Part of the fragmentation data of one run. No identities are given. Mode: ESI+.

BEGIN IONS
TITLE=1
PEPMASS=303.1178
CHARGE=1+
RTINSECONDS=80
80.946 5
111.117 46
116.966 38
183.013 28
184.017 6
197.032 6
199.172 7
208.886 7
209.032 6
226.897 10
237.064 6
253.885 5
256.094 6
257.086 98
258.088 20
280.102 100
281.105 23
282.104 5
END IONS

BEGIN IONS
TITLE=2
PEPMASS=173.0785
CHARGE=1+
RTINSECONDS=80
84.961 3
90.905 4
90.949 10
95.087 3
108.960 3
109.103 6
113.025 2
113.965 3
122.021 7
130.967 4
131.932 4
148.979 10
149.943 15
149.963 10
150.016 14
151.940 6
167.974 7
173.081 100
END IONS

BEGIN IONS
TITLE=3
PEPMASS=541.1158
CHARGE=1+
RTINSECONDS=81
91.058 7
167.058 12
168.058 4
169.055 6
223.064 8
224.064 7
225.045 4
225.064 4
227.044 6
299.067 14
300.067 14
301.059 37
302.059 20
303.057 15
304.063 3
348.980 5
419.040 5
541.120 100
END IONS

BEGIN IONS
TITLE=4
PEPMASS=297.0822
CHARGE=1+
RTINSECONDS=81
87.045 9
91.058 21
113.965 5
141.960 6
159.969 12
225.047 9
233.110 6
251.120 6
256.912 5
266.998 31
268.004 7
274.993 5
281.056 30
282.056 9
283.002 6
283.030 100
284.031 27
285.030 12
END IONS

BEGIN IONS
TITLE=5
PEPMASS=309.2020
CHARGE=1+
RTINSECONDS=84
84.961 4
95.050 3
99.045 3
101.061 3
117.092 3
119.087 3
147.082 5
149.098 3
175.076 19
207.104 3
209.120 4
257.089 4
265.127 10
265.184 13
280.902 3
282.899 3
286.934 3
309.203 100
END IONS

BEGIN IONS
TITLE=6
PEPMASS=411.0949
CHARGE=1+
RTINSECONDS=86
79.876 2
89.061 2
139.143 2
157.124 2
220.120 2
222.195 2
236.061 2
267.240 2
301.146 10
355.232 3
389.826 2
411.093 100
END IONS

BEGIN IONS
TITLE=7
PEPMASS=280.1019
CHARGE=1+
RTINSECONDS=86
81.071 7
84.960 10
87.045 9
116.966 22
149.023 94
150.027 15
183.016 18
200.919 17
218.932 8
228.913 10
233.110 13
251.121 8
256.912 11
257.048 7
257.086 100
258.088 18
259.088 9
280.102 61
END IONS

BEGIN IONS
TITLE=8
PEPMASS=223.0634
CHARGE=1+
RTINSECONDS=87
91.058 8
93.071 5
119.049 8
137.134 5
149.025 18
154.982 5
155.977 15
156.984 7
165.055 6
176.981 6
177.959 12
178.125 7
199.997 10
200.975 13
207.035 8
207.138 6
209.011 6
223.063 100
END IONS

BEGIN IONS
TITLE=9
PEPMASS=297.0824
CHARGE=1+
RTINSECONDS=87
84.961 6
87.045 12
91.059 19
113.965 6
159.969 10
225.043 11
233.109 6
256.913 8
265.025 8
266.999 28
268.005 6
274.993 7
281.051 32
282.051 8
283.002 6
283.030 100
284.031 31
285.030 11
END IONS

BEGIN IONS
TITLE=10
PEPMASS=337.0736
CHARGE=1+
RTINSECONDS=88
84.961 19
95.087 26
101.061 20
129.140 22
142.061 20
193.172 20
203.224 19
271.109 19
288.057 23
297.099 100
299.066 95
301.117 21
309.859 26
315.111 19
315.891 29
316.062 35
317.061 32
318.058 23
END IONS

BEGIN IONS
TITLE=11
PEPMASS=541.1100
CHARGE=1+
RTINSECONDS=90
91.058 21
167.056 31
169.055 19
223.067 23
224.065 21
225.045 12
225.061 23
226.046 10
227.044 16
299.067 34
300.062 39
301.059 100
302.059 50
303.063 48
304.065 10
346.980 10
348.978 11
419.039 12
END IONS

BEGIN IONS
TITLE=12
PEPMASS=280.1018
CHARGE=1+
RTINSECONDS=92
81.071 6
84.961 10
87.045 10
116.966 22
149.023 100
150.027 17
183.013 14
200.918 15
218.930 8
228.914 11
233.110 10
251.116 14
256.912 11
257.086 87
258.089 16
259.089 8
274.921 7
280.102 53
END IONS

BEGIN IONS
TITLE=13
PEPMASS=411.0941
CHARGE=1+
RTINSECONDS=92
115.077 2
301.146 11
355.234 8
376.837 3
411.094 100
END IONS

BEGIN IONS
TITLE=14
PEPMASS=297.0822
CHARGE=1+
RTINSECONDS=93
84.961 5
87.045 10
91.058 23
113.964 8
159.971 7
225.043 13
251.120 5
256.913 6
266.999 25
268.003 6
273.102 5
274.993 5
281.056 29
282.056 6
283.002 5
283.030 100
284.030 32
285.029 11
END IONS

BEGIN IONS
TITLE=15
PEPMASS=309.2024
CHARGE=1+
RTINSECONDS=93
81.071 3
84.961 5
97.066 3
101.061 3
117.092 4
123.081 3
141.129 2
147.082 4
175.076 16
197.029 2
209.120 2
257.091 3
265.126 10
265.184 12
270.128 3
286.936 5
288.144 3
309.203 100
END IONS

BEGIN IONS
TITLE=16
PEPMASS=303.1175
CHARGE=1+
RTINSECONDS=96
80.946 5
84.961 6
111.117 47
116.967 46
139.984 5
183.013 29
197.032 7
199.172 7
209.032 9
226.897 7
237.063 6
257.086 100
258.088 23
259.086 4
280.103 99
280.874 6
281.105 22
282.108 6
END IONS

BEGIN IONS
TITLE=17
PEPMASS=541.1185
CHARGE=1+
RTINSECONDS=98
91.058 11
167.055 14
168.059 5
169.055 12
223.064 13
224.068 7
225.043 8
225.065 9
226.047 5
227.044 7
241.096 5
299.067 14
300.067 17
301.059 52
302.059 26
303.063 18
419.040 6
541.120 100
END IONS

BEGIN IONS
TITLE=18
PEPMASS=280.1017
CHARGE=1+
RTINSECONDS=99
84.960 13
87.045 10
116.966 20
149.023 100
150.029 17
173.952 6
183.016 16
200.922 11
218.932 9
228.913 12
233.106 15
251.116 14
256.908 14
257.086 80
258.089 17
259.088 6
274.922 6
280.101 49
END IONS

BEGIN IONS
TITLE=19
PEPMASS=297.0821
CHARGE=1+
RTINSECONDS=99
84.961 6
87.045 12
91.058 20
113.965 6
141.960 6
159.969 8
225.043 11
233.109 6
251.120 7
256.912 6
266.999 22
268.004 9
281.051 31
282.051 8
283.002 6
283.030 100
284.031 31
285.030 10
END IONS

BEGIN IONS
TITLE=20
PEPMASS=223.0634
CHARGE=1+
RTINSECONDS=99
91.059 6
93.071 7
95.086 7
113.965 5
119.049 11
149.023 20
154.982 6
155.977 18
156.983 10
165.055 8
176.983 11
177.959 13
178.122 7
199.997 14
200.975 21
207.036 9
209.014 6
223.063 100
END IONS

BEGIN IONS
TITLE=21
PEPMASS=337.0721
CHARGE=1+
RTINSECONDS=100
83.087 19
135.022 14
176.887 14
203.225 17
206.036 13
267.967 15
297.068 17
297.099 70
297.882 18
298.975 17
299.062 100
300.066 23
301.115 24
309.854 18
314.880 14
316.062 63
317.059 51
325.066 17
END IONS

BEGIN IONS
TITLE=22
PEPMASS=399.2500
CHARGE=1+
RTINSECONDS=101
83.087 19
84.082 5
97.102 5
98.986 21
101.061 6
101.098 35
114.093 8
129.056 9
143.012 11
147.067 10
199.073 100
200.078 6
212.968 6
259.854 5
296.301 5
299.160 41
300.168 5
399.255 6
END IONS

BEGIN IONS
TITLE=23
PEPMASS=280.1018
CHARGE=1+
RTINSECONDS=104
84.960 9
87.045 9
91.059 6
116.966 26
149.023 100
150.027 19
183.013 13
200.918 12
218.933 7
228.913 14
233.106 10
251.117 10
256.912 13
257.048 6
257.086 68
258.088 14
274.923 7
280.101 39
END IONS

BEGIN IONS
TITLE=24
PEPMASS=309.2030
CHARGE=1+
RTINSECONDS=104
84.961 3
86.994 3
123.118 3
147.082 4
149.025 3
175.078 14
244.888 4
257.089 3
265.126 15
265.184 14
280.903 3
281.900 3
283.104 3
286.935 6
293.178 5
309.203 100
END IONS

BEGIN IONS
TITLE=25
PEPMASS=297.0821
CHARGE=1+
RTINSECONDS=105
84.961 6
87.044 10
91.058 21
159.971 6
225.046 8
233.108 5
251.120 6
256.912 6
266.999 24
268.003 8
273.102 5
274.993 5
281.056 25
282.056 6
283.002 6
283.030 100
284.030 34
285.030 10
END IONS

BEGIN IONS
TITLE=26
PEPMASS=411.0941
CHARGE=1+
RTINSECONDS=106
84.082 3
119.001 2
208.216 2
209.014 2
236.954 2
272.928 2
301.146 8
355.231 6
356.237 3
382.426 2
411.093 100
END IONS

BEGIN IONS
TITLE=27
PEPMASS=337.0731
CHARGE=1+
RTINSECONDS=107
84.082 11
97.102 13
108.032 10
193.074 11
203.225 12
256.266 11
296.153 14
297.099 42
297.881 14
299.061 100
300.068 19
301.117 16
314.223 10
314.927 11
315.106 14
315.887 13
316.062 44
318.058 17
END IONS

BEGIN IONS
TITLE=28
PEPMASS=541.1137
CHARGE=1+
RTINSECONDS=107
91.059 9
167.055 11
168.058 5
169.052 10
223.067 12
224.068 6
225.045 6
225.065 9
227.040 8
299.067 14
300.067 18
301.059 45
302.059 25
303.057 20
304.064 6
346.980 5
419.040 5
541.120 100
END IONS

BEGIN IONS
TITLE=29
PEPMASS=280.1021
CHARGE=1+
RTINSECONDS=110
84.961 10
87.045 11
116.966 15
149.023 100
150.027 16
183.013 11
200.919 11
218.932 7
219.060 6
228.914 9
233.110 11
246.927 5
251.116 9
256.908 10
257.086 53
258.088 12
267.004 5
280.101 35
END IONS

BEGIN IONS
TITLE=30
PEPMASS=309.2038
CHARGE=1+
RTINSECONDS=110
81.071 4
84.082 5
84.961 5
95.076 3
101.061 3
111.118 3
114.954 3
114.962 4
147.082 6
175.078 26
221.151 3
257.088 3
259.247 3
265.128 15
265.184 16
286.938 5
288.142 4
309.203 100
END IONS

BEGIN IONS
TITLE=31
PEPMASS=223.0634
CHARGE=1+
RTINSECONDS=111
93.071 7
113.965 6
119.049 11
141.959 7
149.023 20
155.975 22
156.983 10
159.969 8
165.055 11
176.981 13
177.959 14
178.125 6
199.996 14
200.922 5
200.975 24
207.036 10
218.933 6
223.063 100
END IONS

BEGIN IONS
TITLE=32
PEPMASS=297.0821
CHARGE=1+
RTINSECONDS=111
84.961 4
87.045 12
91.058 21
113.965 3
159.972 6
225.043 10
228.916 5
233.108 5
256.912 7
266.998 31
268.005 7
274.922 3
274.993 6
281.056 28
282.056 9
283.030 100
284.030 31
285.032 8
END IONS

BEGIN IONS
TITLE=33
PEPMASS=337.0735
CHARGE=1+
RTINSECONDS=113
75.944 10
81.071 13
83.087 11
84.082 11
84.961 9
95.087 9
97.102 18
101.061 10
271.824 10
296.155 15
297.093 75
299.061 100
301.116 13
314.880 17
315.112 17
316.061 46
317.057 14
321.320 11
END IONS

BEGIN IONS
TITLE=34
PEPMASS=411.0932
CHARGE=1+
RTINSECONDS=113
104.108 2
136.078 2
301.145 9
355.233 3
411.094 100
END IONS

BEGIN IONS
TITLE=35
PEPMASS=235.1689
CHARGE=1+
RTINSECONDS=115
84.961 14
87.046 14
99.989 13
113.965 21
163.030 14
179.109 43
180.113 10
183.915 20
185.930 8
189.046 11
194.947 9
201.923 24
203.939 15
207.054 28
209.154 24
213.926 100
230.961 9
231.937 11
END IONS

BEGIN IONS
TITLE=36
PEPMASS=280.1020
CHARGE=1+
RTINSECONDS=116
84.960 9
87.045 9
116.966 16
149.023 100
150.027 15
183.016 10
200.919 10
218.932 6
228.914 11
233.110 11
251.116 8
256.908 8
257.086 47
258.093 11
259.088 5
267.003 6
274.923 6
280.101 30
END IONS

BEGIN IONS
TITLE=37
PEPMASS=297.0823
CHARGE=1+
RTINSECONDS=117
84.961 6
87.045 12
91.058 25
113.965 7
159.972 6
225.043 9
233.108 3
251.118 3
256.911 6
265.024 6
267.003 28
268.004 8
281.051 31
282.056 7
283.002 6
283.030 100
284.031 35
285.030 12
END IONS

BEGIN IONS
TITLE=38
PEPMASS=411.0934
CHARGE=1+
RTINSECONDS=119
84.082 3
86.098 2
90.898 2
117.841 1
171.008 2
301.144 3
310.831 2
355.232 3
366.912 2
389.823 2
411.093 100
END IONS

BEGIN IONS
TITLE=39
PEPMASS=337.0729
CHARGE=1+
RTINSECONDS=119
81.071 19
83.087 11
84.082 16
86.097 15
95.087 13
101.061 16
114.092 13
133.087 12
177.079 12
272.099 16
283.032 11
296.154 12
297.099 46
299.062 100
300.066 13
315.888 17
316.061 59
317.059 36
END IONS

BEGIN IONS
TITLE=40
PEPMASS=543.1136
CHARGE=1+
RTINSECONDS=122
95.049 2
99.004 2
123.952 2
208.145 3
225.063 4
301.063 11
302.065 5
303.059 3
507.590 3
543.111 100
END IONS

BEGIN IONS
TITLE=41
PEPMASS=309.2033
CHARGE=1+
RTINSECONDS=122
84.961 3
86.098 3
117.928 3
147.083 4
175.064 6
175.078 22
196.044 3
225.075 3
257.090 4
265.127 7
265.182 6
272.877 3
280.900 3
281.903 6
286.933 6
288.145 4
309.203 100
END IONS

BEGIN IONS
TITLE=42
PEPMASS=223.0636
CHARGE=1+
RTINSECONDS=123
91.059 6
93.071 7
113.964 13
119.049 12
141.959 9
149.023 19
155.975 23
156.984 8
159.969 10
165.055 12
176.983 13
177.956 18
178.125 10
199.997 18
200.975 22
207.032 10
218.933 6
223.064 100
END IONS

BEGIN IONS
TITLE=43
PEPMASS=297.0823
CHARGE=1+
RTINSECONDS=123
84.961 5
87.045 10
91.058 21
113.965 6
141.960 5
159.971 7
225.046 12
232.931 3
265.021 4
266.999 28
268.002 7
274.921 6
281.056 31
282.056 8
283.002 6
283.030 100
284.031 32
285.034 9
END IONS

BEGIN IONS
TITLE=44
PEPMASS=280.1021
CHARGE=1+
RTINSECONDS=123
84.961 8
87.045 9
91.059 5
116.966 13
149.023 100
150.027 17
183.014 9
200.922 8
218.932 6
228.913 8
233.106 8
251.116 9
256.913 8
257.048 5
257.086 44
258.088 9
267.003 6
274.919 9
END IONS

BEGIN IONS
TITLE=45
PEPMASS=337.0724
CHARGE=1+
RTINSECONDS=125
81.071 16
83.087 14
84.082 16
86.098 10
95.087 11
109.103 14
296.155 13
297.099 13
299.067 100
300.068 13
315.111 15
315.893 19
316.062 53
317.061 43
END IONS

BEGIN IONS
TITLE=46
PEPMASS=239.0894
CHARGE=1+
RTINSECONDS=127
81.071 7
84.960 13
89.060 100
95.087 7
105.034 12
109.103 15
133.086 46
163.076 10
193.950 8
194.944 76
195.125 7
195.141 16
216.894 7
216.919 7
216.967 7
217.959 62
225.046 8
239.089 97
END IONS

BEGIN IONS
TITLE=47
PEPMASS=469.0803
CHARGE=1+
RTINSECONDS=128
84.082 7
86.098 4
87.030 4
126.929 4
129.104 6
167.805 4
184.086 4
223.017 4
402.781 6
418.777 6
466.688 5
469.080 100
END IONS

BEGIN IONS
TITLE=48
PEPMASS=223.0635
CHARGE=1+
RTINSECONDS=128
93.070 11
113.964 9
119.049 12
121.066 8
141.959 9
149.023 18
155.975 26
156.984 10
159.971 6
165.057 10
176.983 15
177.956 19
178.123 10
199.997 20
200.922 6
200.975 30
207.035 8
223.063 100
END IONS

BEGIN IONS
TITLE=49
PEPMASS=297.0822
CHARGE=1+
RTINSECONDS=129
84.961 4
87.045 14
89.061 3
91.059 23
159.971 7
225.043 13
232.931 3
251.119 3
265.023 3
266.998 31
268.003 6
274.921 7
281.056 28
282.058 9
283.002 5
283.030 100
284.030 30
285.031 13
END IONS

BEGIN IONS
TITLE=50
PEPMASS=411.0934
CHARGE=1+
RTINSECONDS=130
84.082 2
86.098 2
87.045 2
96.064 1
136.078 2
189.017 3
219.275 2
301.146 8
355.233 3
388.866 3
395.818 2
411.093 100
END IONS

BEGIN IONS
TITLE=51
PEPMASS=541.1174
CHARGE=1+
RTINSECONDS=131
91.058 10
129.104 5
167.055 19
168.058 5
169.055 11
223.067 14
224.068 8
225.045 8
225.062 14
226.045 5
227.044 8
299.067 18
300.068 17
301.060 50
302.065 25
303.058 20
347.979 7
541.121 100
END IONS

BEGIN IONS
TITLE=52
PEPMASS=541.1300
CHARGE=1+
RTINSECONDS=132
91.058 18
167.055 24
168.058 9
169.055 18
223.064 27
224.064 17
225.044 11
225.064 25
226.046 6
227.044 13
299.061 33
300.068 29
301.059 100
302.060 46
303.057 38
348.976 9
419.041 9
447.350 5
END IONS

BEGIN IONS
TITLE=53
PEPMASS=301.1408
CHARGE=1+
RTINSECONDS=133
84.961 5
89.061 13
116.966 38
121.103 4
133.087 6
183.013 25
209.032 5
240.967 5
255.095 10
256.095 12
257.086 84
263.985 14
278.112 13
278.899 6
279.106 18
280.102 100
283.177 8
289.053 8
END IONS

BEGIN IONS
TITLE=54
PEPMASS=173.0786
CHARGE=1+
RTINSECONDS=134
90.905 4
99.005 2
109.103 4
113.025 2
122.021 14
125.963 2
130.968 3
131.932 4
132.006 4
133.929 2
148.979 8
149.943 15
149.963 2
150.016 27
151.018 2
151.940 6
167.953 1
173.081 100
END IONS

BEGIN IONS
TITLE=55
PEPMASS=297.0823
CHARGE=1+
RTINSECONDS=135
84.961 7
87.044 11
91.058 26
113.965 7
159.970 3
225.046 8
232.932 8
250.941 3
256.911 6
265.021 5
267.004 31
268.004 8
281.056 26
282.056 8
283.002 6
283.030 100
284.031 31
285.034 9
END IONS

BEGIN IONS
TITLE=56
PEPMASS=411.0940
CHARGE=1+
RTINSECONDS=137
84.082 3
86.098 2
96.961 1
129.104 2
178.018 1
284.772 2
301.114 2
301.147 7
355.232 2
389.822 2
411.094 100
END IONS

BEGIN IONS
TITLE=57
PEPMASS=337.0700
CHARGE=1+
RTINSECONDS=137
81.071 15
83.087 27
84.082 10
95.087 11
97.103 28
100.077 13
111.118 11
135.119 8
296.154 12
297.100 30
299.061 100
300.067 12
303.308 11
315.890 14
316.056 53
317.060 45
318.059 10
321.320 14
END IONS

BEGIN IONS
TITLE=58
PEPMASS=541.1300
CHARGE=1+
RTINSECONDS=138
84.082 9
91.058 21
167.055 29
168.059 13
169.055 16
223.064 25
224.069 16
225.042 20
225.062 27
226.046 9
227.044 21
299.062 40
300.068 38
301.059 100
302.060 43
303.057 28
346.977 9
348.977 6
END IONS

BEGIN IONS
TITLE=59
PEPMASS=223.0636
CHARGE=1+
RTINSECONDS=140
93.071 7
113.964 10
119.049 11
141.959 8
149.023 18
155.975 33
156.984 12
159.971 14
165.057 8
174.996 5
176.983 17
177.957 20
178.123 11
199.997 22
200.975 33
207.035 7
209.015 6
223.063 100
END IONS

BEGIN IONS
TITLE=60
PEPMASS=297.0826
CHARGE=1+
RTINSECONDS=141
84.961 9
87.045 13
91.058 23
159.970 5
225.047 13
233.108 4
250.943 8
251.120 6
256.909 5
265.024 4
266.999 23
268.003 6
281.056 26
282.057 10
283.002 6
283.035 100
284.031 30
285.032 10
END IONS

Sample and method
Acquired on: Q Exactive
Run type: blank
Dataset: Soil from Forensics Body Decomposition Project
